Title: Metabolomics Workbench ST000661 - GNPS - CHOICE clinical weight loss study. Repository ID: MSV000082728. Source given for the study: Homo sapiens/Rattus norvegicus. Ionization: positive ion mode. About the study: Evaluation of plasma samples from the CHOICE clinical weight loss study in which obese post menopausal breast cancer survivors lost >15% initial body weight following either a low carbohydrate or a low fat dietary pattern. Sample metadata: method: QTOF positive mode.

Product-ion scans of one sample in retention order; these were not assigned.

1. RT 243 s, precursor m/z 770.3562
{709.169, 100}
{616.172, 93}

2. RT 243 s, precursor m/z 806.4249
{806.421, 100}
{614.164, 15}
{195.040, 6}

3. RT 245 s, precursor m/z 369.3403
{175.146, 100}
{85.067, 73}
{194.925, 59}
{195.037, 57}
{111.122, 30}
{59.063, 26}
{309.176, 25}
{259.242, 23}
{155.080, 21}
{109.106, 20}
{193.014, 20}
{351.315, 18}
{147.124, 17}
{327.079, 17}
{133.116, 17}
{161.131, 12}
{324.319, 9}
{310.169, 8}
{67.063, 8}
{226.104, 7}
{55.059, 7}
{175.120, 6}
{150.028, 6}
{81.067, 4}
{57.073, 4}

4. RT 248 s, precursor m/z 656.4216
{195.037, 100}
{462.393, 99}
{444.382, 86}
{656.422, 64}
{638.170, 15}
{615.182, 14}
{498.151, 9}
{116.968, 9}
{427.353, 4}
{600.226, 3}
{203.107, 3}
{134.978, 3}
{521.150, 3}
{427.361, 2}
{165.090, 2}
{639.316, 2}
{638.139, 2}
{594.185, 2}
{556.175, 2}
{197.197, 2}
{196.041, 2}
{429.366, 2}
{152.992, 2}
{166.091, 1}

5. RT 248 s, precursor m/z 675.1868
{617.179, 100}
{616.174, 36}
{615.185, 35}
{675.187, 32}
{571.173, 10}
{557.167, 7}
{498.149, 6}
{544.156, 4}
{614.188, 3}
{615.152, 3}
{558.164, 2}
{556.146, 2}
{618.990, 2}
{526.993, 2}
{522.163, 2}
{614.159, 2}
{616.223, 1}
{556.164, 1}

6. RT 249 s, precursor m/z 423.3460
{195.037, 100}
{406.344, 40}
{405.339, 39}
{116.969, 33}
{125.062, 30}
{149.023, 23}
{57.075, 17}
{214.984, 16}
{229.122, 14}
{175.105, 14}
{180.983, 13}
{135.113, 12}
{229.153, 12}
{127.089, 11}
{387.329, 11}
{365.214, 10}
{363.025, 10}
{323.243, 10}
{71.088, 9}
{165.089, 9}
{163.092, 9}
{406.273, 8}
{405.264, 8}
{214.993, 8}
{363.328, 8}
{362.965, 8}
{195.129, 7}
{172.109, 7}
{294.182, 7}
{233.006, 6}
{224.106, 6}
{184.077, 5}
{365.233, 5}
{155.008, 5}
{340.152, 5}
{323.127, 5}

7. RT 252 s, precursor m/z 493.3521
{493.355, 100}
{433.013, 56}
{475.363, 46}
{195.036, 45}
{493.347, 29}
{369.318, 29}
{415.333, 24}
{209.124, 22}
{238.994, 14}
{116.968, 9}
{431.065, 6}
{171.054, 4}

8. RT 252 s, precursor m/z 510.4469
{510.452, 100}
{85.029, 4}
{492.344, 2}
{184.072, 2}
{349.340, 1}

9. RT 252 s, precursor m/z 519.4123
{501.354, 100}
{459.359, 11}
{59.064, 8}
{195.033, 7}
{177.049, 3}

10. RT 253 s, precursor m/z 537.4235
{195.038, 100}
{537.424, 40}
{239.002, 13}
{59.073, 13}
{477.319, 9}
{59.062, 7}
{147.064, 5}

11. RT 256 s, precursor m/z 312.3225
{118.086, 100}
{312.326, 76}
{252.272, 17}
{116.972, 5}
{211.100, 4}
{270.141, 4}
{234.120, 3}
{118.121, 3}
{169.097, 3}
{58.068, 3}
{59.074, 2}
{56.052, 2}
{146.867, 2}
{57.073, 2}
{95.091, 2}
{211.070, 2}
{203.109, 2}
{85.103, 2}
{56.075, 1}

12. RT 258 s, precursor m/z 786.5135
{786.518, 100}
{184.073, 16}
{601.522, 8}
{59.065, 4}
{726.405, 4}
{768.543, 4}
{623.297, 2}
{601.504, 2}
{783.861, 2}
{195.038, 2}
{726.184, 2}
{618.184, 1}
{616.197, 1}
{768.492, 1}
{227.204, 1}
{726.426, 1}

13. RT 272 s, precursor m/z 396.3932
{59.064, 100}
{149.024, 61}
{396.398, 29}
{379.207, 29}
{101.065, 10}
{249.075, 9}
{294.961, 9}
{71.087, 8}
{267.128, 8}
{295.192, 6}
{201.043, 5}
{150.043, 5}
{113.145, 4}
{195.035, 3}
{57.072, 3}
{116.966, 3}
{87.060, 2}
{338.350, 2}
{336.039, 2}
{73.067, 2}
{61.076, 2}

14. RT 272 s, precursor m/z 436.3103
{436.307, 100}
{376.288, 41}
{154.058, 5}
{295.215, 5}
{98.973, 3}
{394.310, 3}
{296.988, 2}

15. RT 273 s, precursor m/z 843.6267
{825.582, 100}
{184.073, 71}
{185.076, 8}
{703.484, 6}
{840.901, 4}
{807.577, 3}

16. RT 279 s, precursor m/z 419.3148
{149.024, 100}
{419.319, 90}
{71.088, 32}
{275.168, 29}
{127.150, 25}
{85.102, 13}
{148.126, 11}
{57.073, 9}
{147.118, 9}
{363.114, 8}
{337.175, 8}
{239.163, 7}
{225.060, 6}
{336.156, 6}
{293.163, 6}
{230.006, 5}
{57.082, 4}
{167.035, 4}
{275.210, 4}
{273.208, 4}
{230.029, 3}
{195.031, 2}

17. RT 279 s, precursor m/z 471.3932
{471.394, 100}
{453.386, 34}
{187.085, 15}
{271.249, 10}
{270.244, 4}
{411.035, 3}
{375.177, 2}
{469.754, 2}
{228.202, 1}
{227.207, 1}
{453.350, 1}
{195.038, 1}
{188.099, 1}
{411.215, 1}
{411.060, 1}
{288.248, 1}

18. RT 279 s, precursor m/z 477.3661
{417.159, 100}
{335.176, 39}
{361.097, 30}
{279.114, 23}
{223.051, 19}
{271.206, 17}
{305.033, 14}
{215.143, 9}
{59.063, 6}
{420.153, 5}
{193.042, 4}
{243.173, 4}
{213.167, 3}
{59.076, 2}
{205.043, 2}
{159.083, 2}
{287.023, 2}
{421.166, 2}
{147.021, 2}
{460.292, 2}
{435.168, 2}
{195.031, 1}
{241.065, 1}
{279.146, 1}
{204.978, 1}

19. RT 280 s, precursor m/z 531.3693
{531.368, 100}
{59.064, 20}
{411.052, 13}
{237.089, 4}
{195.038, 4}
{472.465, 2}

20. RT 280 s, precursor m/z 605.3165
{605.314, 100}
{411.046, 57}
{217.017, 57}
{587.066, 12}
{308.940, 7}
{399.148, 3}

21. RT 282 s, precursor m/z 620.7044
{509.188, 100}
{565.250, 88}
{453.126, 32}
{335.179, 24}
{223.054, 15}
{271.207, 14}
{279.115, 14}
{602.466, 13}
{433.160, 11}
{215.144, 8}
{397.064, 5}
{243.173, 5}
{184.072, 5}
{334.246, 5}
{226.986, 4}
{525.221, 4}
{147.115, 3}
{352.252, 3}
{241.196, 3}
{584.467, 3}
{213.165, 3}
{205.044, 3}
{279.131, 2}
{415.159, 2}
{159.081, 2}
{241.067, 2}
{193.043, 2}
{415.138, 2}
{187.115, 2}
{297.126, 1}
{271.229, 1}
{510.197, 1}
{437.395, 1}
{104.114, 1}
{183.019, 1}

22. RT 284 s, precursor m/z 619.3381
{509.180, 100}
{560.190, 76}
{546.167, 52}
{559.166, 47}
{558.156, 23}
{453.137, 21}
{560.149, 12}
{546.151, 12}

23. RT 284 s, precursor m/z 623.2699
{511.192, 100}
{567.255, 75}
{510.189, 52}
{455.128, 26}
{566.252, 21}
{454.126, 19}
{223.052, 16}
{336.181, 14}
{280.118, 14}
{224.056, 13}
{279.114, 12}
{337.185, 12}
{272.209, 9}
{435.162, 9}
{509.186, 9}
{281.122, 8}
{335.178, 8}
{271.205, 7}
{434.157, 7}
{453.124, 6}
{273.212, 6}
{225.058, 5}
{621.346, 5}
{398.064, 4}
{216.146, 4}
{399.066, 4}
{215.143, 4}
{433.153, 3}
{298.129, 2}
{147.117, 2}
{217.150, 2}
{241.061, 2}
{159.080, 2}
{397.061, 2}

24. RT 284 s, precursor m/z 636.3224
{623.316, 100}
{511.194, 61}
{510.186, 48}
{223.053, 48}
{224.054, 46}
{621.310, 43}
{636.321, 40}
{435.175, 35}
{434.157, 35}
{280.119, 30}
{454.124, 24}
{441.990, 22}
{511.212, 20}
{455.122, 19}
{279.116, 18}
{619.187, 18}
{454.148, 17}
{453.125, 15}
{213.163, 14}
{398.060, 14}
{281.128, 13}
{621.276, 13}
{216.142, 13}
{240.053, 12}
{225.060, 12}
{242.071, 11}
{298.125, 9}
{243.068, 8}
{225.048, 8}
{397.062, 7}
{142.073, 6}
{147.120, 4}
{565.215, 4}
{509.189, 4}
{455.139, 4}
{399.084, 4}

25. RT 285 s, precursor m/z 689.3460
{689.349, 100}
{643.285, 32}
{69.048, 16}
{621.293, 11}
{629.332, 9}
{629.356, 3}

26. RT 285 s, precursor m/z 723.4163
{622.313, 100}
{621.309, 32}
{566.259, 7}
{510.190, 6}
{433.162, 5}
{434.156, 3}
{509.188, 3}
{102.092, 3}
{102.127, 2}
{705.302, 2}
{223.051, 2}
{453.124, 2}
{103.095, 2}
{271.200, 2}
{565.240, 2}
{454.126, 2}
{215.138, 1}

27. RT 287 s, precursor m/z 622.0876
{509.186, 100}
{510.188, 95}
{566.251, 87}
{565.248, 61}
{453.123, 36}
{223.052, 30}
{335.178, 27}
{279.115, 27}
{454.126, 22}
{271.206, 17}
{336.181, 14}
{433.153, 13}
{280.118, 10}
{272.209, 9}
{397.061, 9}
{215.143, 8}
{224.055, 8}
{620.346, 6}
{434.157, 6}
{241.062, 4}
{205.042, 4}
{398.064, 4}
{241.195, 4}
{159.081, 3}
{377.093, 3}
{321.030, 3}
{243.175, 3}
{216.146, 3}
{147.116, 3}
{213.163, 3}
{297.127, 3}
{244.998, 3}
{193.042, 2}

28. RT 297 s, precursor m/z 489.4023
{489.403, 100}
{59.065, 28}
{431.347, 20}
{237.084, 17}
{295.152, 13}
{294.991, 10}
{381.008, 9}
{195.035, 8}
{295.187, 6}
{59.074, 5}
{377.212, 5}
{429.363, 5}

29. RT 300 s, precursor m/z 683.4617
{683.458, 100}
{623.319, 75}
{623.161, 13}
{427.007, 12}
{623.279, 11}
{622.325, 11}
{567.244, 8}
{195.037, 7}
{59.065, 7}
{666.277, 7}
{637.182, 6}
{511.186, 6}
{579.531, 5}
{629.271, 5}
{620.400, 5}
{499.152, 4}
{272.213, 4}
{337.186, 4}
{619.151, 3}
{566.254, 3}
{563.287, 3}
{510.190, 3}
{623.188, 3}
{237.089, 2}
{621.300, 2}
{116.964, 1}
{97.099, 1}
{175.015, 1}

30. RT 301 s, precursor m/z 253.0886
{195.036, 100}
{116.969, 82}
{59.064, 41}
{253.090, 9}
{134.979, 7}
{114.953, 3}
{152.988, 3}
{88.939, 2}

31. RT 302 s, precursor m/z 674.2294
{616.175, 100}
{614.181, 48}
{674.227, 22}
{557.158, 8}
{618.007, 5}
{441.991, 3}
{638.152, 2}
{636.004, 2}
{555.186, 2}
{203.130, 2}
{612.184, 2}
{594.160, 2}
{428.404, 1}

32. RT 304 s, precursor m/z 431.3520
{237.083, 100}
{195.036, 55}
{431.352, 35}
{116.969, 21}
{167.070, 7}
{134.978, 5}
{165.086, 4}
{166.092, 2}
{413.341, 2}
{413.369, 2}
{152.995, 2}
{221.118, 1}
{193.085, 1}
{151.081, 1}
{137.058, 1}
{347.248, 1}

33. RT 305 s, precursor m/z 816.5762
{816.576, 100}
{184.073, 13}
{195.034, 6}
{756.554, 4}
{622.188, 4}
{798.571, 3}
{631.571, 2}
{196.041, 1}
{630.542, 1}
{758.575, 1}
{813.984, 1}
{757.501, 1}
{715.453, 1}
{798.591, 1}
{799.550, 1}
{770.526, 1}

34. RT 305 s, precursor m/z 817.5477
{817.557, 100}
{688.397, 51}
{744.453, 21}
{219.175, 15}
{632.330, 14}
{526.296, 8}
{470.231, 7}
{800.518, 7}
{576.267, 7}
{364.190, 6}
{163.112, 6}
{697.525, 3}
{184.073, 3}
{757.417, 3}
{195.035, 3}
{179.105, 2}
{346.177, 2}
{800.556, 2}
{638.455, 2}
{582.349, 2}
{632.361, 2}
{713.484, 1}
{757.557, 1}
{787.286, 1}
{698.515, 1}
{196.040, 1}
{623.378, 1}
{558.260, 1}
{799.544, 1}
{697.553, 1}
{116.974, 1}
{814.924, 1}
{787.459, 1}
{774.890, 1}
{623.443, 1}
{654.296, 1}

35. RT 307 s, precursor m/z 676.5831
{616.176, 100}
{184.073, 98}
{185.076, 16}
{557.157, 6}
{674.390, 3}
{658.545, 2}
{125.000, 2}
{498.158, 2}
{617.165, 2}
{86.099, 1}
{618.184, 1}
{185.097, 1}
{166.064, 1}
{674.433, 1}

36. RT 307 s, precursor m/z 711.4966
{651.137, 100}
{217.018, 58}
{104.106, 40}
{59.068, 30}

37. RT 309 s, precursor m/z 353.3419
{232.983, 100}
{353.339, 83}
{69.073, 43}
{293.004, 32}
{148.888, 15}
{285.281, 13}
{311.165, 12}
{270.102, 6}
{84.082, 6}
{250.993, 5}
{293.042, 4}
{146.871, 4}
{210.123, 3}
{156.104, 3}
{127.089, 3}
{270.110, 3}
{59.063, 2}
{146.880, 2}
{198.125, 1}

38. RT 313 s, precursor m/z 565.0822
{371.055, 100}
{195.036, 26}
{329.008, 14}
{565.083, 9}
{310.997, 6}
{116.969, 3}
{268.950, 3}
{353.044, 3}
{295.001, 1}

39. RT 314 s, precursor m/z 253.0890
{195.036, 100}
{116.969, 78}
{59.064, 42}
{253.089, 9}
{134.979, 5}
{114.953, 3}
{152.989, 3}
{88.938, 3}

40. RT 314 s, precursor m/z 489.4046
{489.407, 100}
{59.064, 36}
{431.367, 16}
{195.036, 8}
{195.041, 8}
{447.378, 5}
{127.089, 1}
